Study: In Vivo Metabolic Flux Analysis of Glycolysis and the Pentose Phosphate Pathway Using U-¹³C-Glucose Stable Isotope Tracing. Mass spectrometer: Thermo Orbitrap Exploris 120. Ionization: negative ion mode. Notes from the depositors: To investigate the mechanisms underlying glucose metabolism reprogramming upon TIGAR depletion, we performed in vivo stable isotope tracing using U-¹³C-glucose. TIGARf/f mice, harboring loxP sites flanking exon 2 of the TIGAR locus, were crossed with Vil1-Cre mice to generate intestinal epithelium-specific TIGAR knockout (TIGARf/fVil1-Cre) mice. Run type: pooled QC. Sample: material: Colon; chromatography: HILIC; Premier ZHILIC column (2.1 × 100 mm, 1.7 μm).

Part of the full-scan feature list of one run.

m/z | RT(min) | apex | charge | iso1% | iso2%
341.1967 | 0.52 | 6.1e4 | - | - | -
201.9575 | 0.52 | 4.8e4 | - | - | -
387.1941 | 0.52 | 4.1e4 | - | - | -
349.2020 | 0.53 | 1.3e5 | - | - | -
273.1343 | 0.53 | 6.5e4 | - | - | -
193.0253 | 0.53 | 6.0e4 | - | - | -
163.0610 | 0.53 | 4.9e4 | - | - | -
276.1273 | 0.53 | 4.4e4 | - | - | -
285.2071 | 0.54 | 3.7e5 | 1 | 17 | -
297.1344 | 0.54 | 3.5e5 | 1 | 14 | -
288.1563 | 0.54 | 7.4e4 | - | - | -
283.0836 | 0.54 | 5.3e4 | - | - | -
175.0247 | 0.54 | 4.5e4 | - | - | -
167.1441 | 0.54 | 4.3e4 | - | - | -
369.2143 | 0.54 | 2.6e5 | 1 | 22 | -
327.2182 | 0.54 | 2.2e5 | 1 | 17 | -
211.1339 | 0.54 | 2.2e5 | 1 | 17 | -
270.2075 | 0.54 | 1.9e5 | - | - | -
375.0340 | 0.54 | 1.9e5 | - | - | -
360.1485 | 0.54 | 1.9e5 | 1 | 25 | -
201.1495 | 0.54 | 1.7e5 | - | - | -
275.0231 | 0.54 | 1.4e5 | - | - | -
283.1914 | 0.54 | 1.3e5 | - | - | -
167.1077 | 0.54 | 1.3e5 | - | - | -
325.2022 | 0.54 | 8.7e4 | - | - | -
357.1202 | 0.54 | 8.5e4 | - | - | -
241.1445 | 0.54 | 7.8e4 | - | - | -
256.1010 | 0.54 | 6.2e4 | - | - | -
397.2593 | 0.54 | 6.0e4 | 1 | 39 | -
200.1736 | 0.54 | 4.9e4 | - | - | -
217.1443 | 0.54 | 4.7e4 | - | - | -
318.1380 | 0.54 | 4.4e4 | - | - | -
327.1813 | 0.54 | 4.1e4 | - | - | -
199.1339 | 0.55 | 4.2e5 | - | - | -
233.0965 | 0.55 | 3.6e5 | - | - | -
202.0543 | 0.55 | 3.6e5 | - | - | -
185.1183 | 0.55 | 2.4e5 | 1 | 11 | -
287.2227 | 0.55 | 2.4e5 | 1 | 17 | -
260.0962 | 0.55 | 2.1e5 | - | - | -
333.1863 | 0.55 | 2.0e5 | - | - | -
326.2337 | 0.55 | 1.3e5 | - | - | -
287.1068 | 0.55 | 1.3e5 | - | - | -
231.1601 | 0.55 | 1.3e5 | - | - | -
155.1077 | 0.55 | 1.1e5 | - | - | -
255.1601 | 0.55 | 1.0e5 | - | - | -
288.1273 | 0.55 | 9.6e4 | - | - | -
170.9885 | 0.55 | 8.7e4 | - | - | -
252.1606 | 0.55 | 7.5e4 | - | - | -
235.1339 | 0.55 | 6.7e4 | - | - | -
258.1457 | 0.55 | 6.4e4 | - | - | -
207.1026 | 0.55 | 6.2e4 | - | - | -
229.1445 | 0.55 | 5.9e4 | - | - | -
183.1027 | 0.55 | 5.8e4 | - | - | -
267.1601 | 0.55 | 5.2e4 | - | - | -
367.2121 | 0.55 | 5.0e4 | - | - | -
345.1486 | 0.55 | 4.7e4 | - | - | -
243.1601 | 0.55 | 4.5e4 | - | - | -
217.1083 | 0.55 | 4.5e4 | - | - | -
169.0619 | 0.55 | 4.1e4 | - | - | -
181.1234 | 0.55 | 4.0e4 | - | - | -
196.0251 | 0.55 | 4.0e4 | - | - | -
177.0920 | 0.56 | 3.9e5 | - | - | -
349.2382 | 0.56 | 3.4e5 | 1 | 27 | -
192.0700 | 0.56 | 3.0e5 | - | - | -
271.2065 | 0.56 | 2.8e5 | - | - | -
356.1034 | 0.56 | 2.4e5 | - | - | -
173.9907 | 0.56 | 2.1e5 | - | - | -
161.0217 | 0.56 | 1.9e5 | - | - | -
251.1289 | 0.56 | 1.7e5 | - | - | -
257.1758 | 0.56 | 1.6e5 | - | - | -
259.1914 | 0.56 | 1.4e5 | - | - | -
301.1574 | 0.56 | 1.4e5 | - | - | -
329.1761 | 0.56 | 1.4e5 | - | - | -
181.0505 | 0.56 | 1.4e5 | - | - | -
227.1288 | 0.56 | 1.2e5 | - | - | -
201.1132 | 0.56 | 1.2e5 | - | - | -
381.2644 | 0.56 | 1.1e5 | - | - | -
381.1914 | 0.56 | 1.1e5 | - | - | -
197.1545 | 0.56 | 9.6e4 | - | - | -
219.0773 | 0.56 | 9.0e4 | - | - | -
197.1181 | 0.56 | 8.4e4 | - | - | -
256.1918 | 0.56 | 7.9e4 | - | - | -
203.1288 | 0.56 | 7.8e4 | - | - | -
278.1067 | 0.56 | 7.7e4 | - | - | -
345.2280 | 0.56 | 7.2e4 | - | - | -
295.1551 | 0.56 | 6.8e4 | - | - | -
281.1759 | 0.56 | 6.6e4 | - | - | -
236.0966 | 0.56 | 6.4e4 | - | - | -
327.2538 | 0.56 | 6.1e4 | - | - | -
169.0870 | 0.56 | 6.0e4 | - | - | -
283.1549 | 0.56 | 5.4e4 | - | - | -
195.1026 | 0.56 | 5.2e4 | - | - | -
230.0306 | 0.56 | 4.9e4 | - | - | -
226.1450 | 0.56 | 4.9e4 | - | - | -
240.1353 | 0.56 | 4.9e4 | - | - | -
377.1997 | 0.56 | 4.9e4 | - | - | -
176.0718 | 0.56 | 4.8e4 | - | - | -
179.1807 | 0.56 | 4.7e4 | - | - | -
371.2445 | 0.56 | 4.2e4 | - | - | -
258.1167 | 0.56 | 4.0e4 | - | - | -
